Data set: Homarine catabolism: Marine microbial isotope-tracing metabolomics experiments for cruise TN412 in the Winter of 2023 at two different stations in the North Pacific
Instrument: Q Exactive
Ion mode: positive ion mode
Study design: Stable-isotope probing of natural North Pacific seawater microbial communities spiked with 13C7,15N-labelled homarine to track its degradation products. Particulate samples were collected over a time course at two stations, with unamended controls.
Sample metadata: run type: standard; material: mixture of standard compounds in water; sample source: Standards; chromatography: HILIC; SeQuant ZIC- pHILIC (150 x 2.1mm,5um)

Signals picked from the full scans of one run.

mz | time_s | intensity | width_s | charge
358.171 | 627 | 1.2e5 | 9 | -
226.022 | 628 | 4.8e4 | 19 | -
439.102 | 628 | 3.1e4 | 5 | -
223.064 | 629 | 2.1e5 | 13 | -
299.059 | 629 | 6.8e4 | 14 | -
75.045 | 629 | 4.7e4 | 8 | -
316.161 | 630 | 1.2e5 | 8 | -
106.087 | 630 | 1.0e5 | 70 | -
97.029 | 630 | 8.8e4 | 11 | -
318.103 | 630 | 7.8e4 | 8 | -
145.050 | 630 | 6.9e4 | 11 | -
479.080 | 630 | 6.0e4 | 10 | -
315.159 | 630 | 5.8e4 | 22 | -
83.537 | 630 | 3.6e4 | 12 | -
122.072 | 631 | 2.0e5 | 4 | -
95.061 | 631 | 1.9e5 | 6 | -
123.067 | 631 | 1.8e5 | 5 | -
117.066 | 631 | 1.8e5 | 4 | -
154.098 | 631 | 1.2e5 | 6 | -
149.082 | 631 | 1.2e5 | 5 | -
151.098 | 631 | 1.1e5 | 5 | -
136.087 | 631 | 1.1e5 | 5 | -
114.067 | 631 | 9.3e4 | 8 | -
87.092 | 631 | 8.1e4 | 4 | -
165.114 | 631 | 7.8e4 | 5 | -
131.082 | 631 | 7.4e4 | 6 | -
109.076 | 631 | 7.0e4 | 5 | -
77.039 | 631 | 5.6e4 | 60 | -
236.073 | 631 | 4.8e4 | 38 | -
182.024 | 631 | 4.7e4 | 14 | -
187.144 | 631 | 3.6e4 | 15 | -
84.064 | 631 | 2.5e4 | 9 | -
137.082 | 632 | 2.3e5 | 5 | -
112.051 | 632 | 1.7e5 | 5 | -
166.098 | 632 | 9.5e4 | 5 | -
129.066 | 632 | 7.8e4 | 5 | -
127.087 | 632 | 7.5e4 | 7 | -
128.082 | 632 | 7.3e4 | 5 | -
88.113 | 632 | 6.8e4 | 16 | -
168.069 | 632 | 5.8e4 | 10 | -
108.056 | 632 | 5.5e4 | 10 | -
103.051 | 632 | 4.9e4 | 23 | -
137.046 | 632 | 4.7e4 | 5 | -
157.097 | 632 | 4.3e4 | 5 | -
117.103 | 632 | 4.3e4 | 5 | -
91.051 | 632 | 4.3e4 | 31 | -
279.159 | 632 | 4.1e4 | 28 | -
256.166 | 632 | 3.5e4 | 12 | -
165.064 | 632 | 3.2e4 | 11 | -
72.045 | 632 | 3.1e4 | 13 | -
72.082 | 632 | 1.8e5 | 22 | -
91.055 | 632 | 1.5e5 | 58 | -
113.110 | 632 | 1.2e5 | 13 | -
112.062 | 632 | 8.9e4 | 8 | -
324.077 | 632 | 5.7e4 | 32 | -
104.107 | 632 | 5.2e4 | 21 | -
274.057 | 632 | 4.7e4 | 20 | -
219.048 | 632 | 3.8e4 | 14 | -
160.023 | 632 | 3.2e4 | 15 | -
284.197 | 632 | 2.8e4 | 11 | -
195.123 | 632 | 2.6e4 | 9 | -
127.073 | 633 | 7.3e4 | 35 | -
177.055 | 633 | 4.7e4 | 18 | -
167.047 | 633 | 4.2e4 | 11 | -
99.532 | 633 | 3.5e4 | 7 | -
459.117 | 633 | 3.3e4 | 12 | -
143.011 | 633 | 2.8e4 | 14 | -
135.102 | 633 | 2.7e4 | 11 | -
212.939 | 633 | 2.6e4 | 10 | -
392.288 | 635 | 3.6e4 | 18 | -
102.128 | 635 | 2.6e4 | 7 | -
220.133 | 636 | 4.8e4 | 22 | -
199.170 | 636 | 3.9e4 | 37 | -
248.170 | 636 | 3.8e4 | 7 | -
171.959 | 636 | 2.9e4 | 7 | -
399.109 | 636 | 2.5e4 | 10 | -
213.094 | 637 | 5.7e4 | 7 | -
259.008 | 637 | 4.7e4 | 16 | -
239.985 | 637 | 4.3e4 | 16 | -
333.082 | 637 | 3.2e4 | 12 | -
226.181 | 637 | 2.6e4 | 5 | -
94.546 | 638 | 6.2e4 | 15 | -
115.123 | 638 | 5.3e4 | 53 | -
265.177 | 638 | 3.8e4 | 16 | -
163.075 | 638 | 3.5e4 | 14 | -
158.081 | 638 | 3.1e4 | 7 | -
219.989 | 638 | 2.7e4 | 10 | -
101.108 | 639 | 3.6e4 | 17 | -
95.050 | 640 | 1.1e5 | 8 | -
228.232 | 640 | 4.5e4 | 16 | -
282.030 | 640 | 2.9e4 | 11 | -
171.138 | 640 | 2.8e4 | 8 | -
165.051 | 641 | 6.9e4 | 8 | -
200.041 | 641 | 6.5e4 | 5 | -
240.033 | 641 | 5.0e4 | 7 | -
168.044 | 641 | 4.3e4 | 18 | -
185.077 | 641 | 4.2e4 | 17 | -
259.148 | 641 | 4.1e4 | 21 | -
150.027 | 641 | 2.9e4 | 8 | -
281.047 | 641 | 2.6e4 | 6 | -
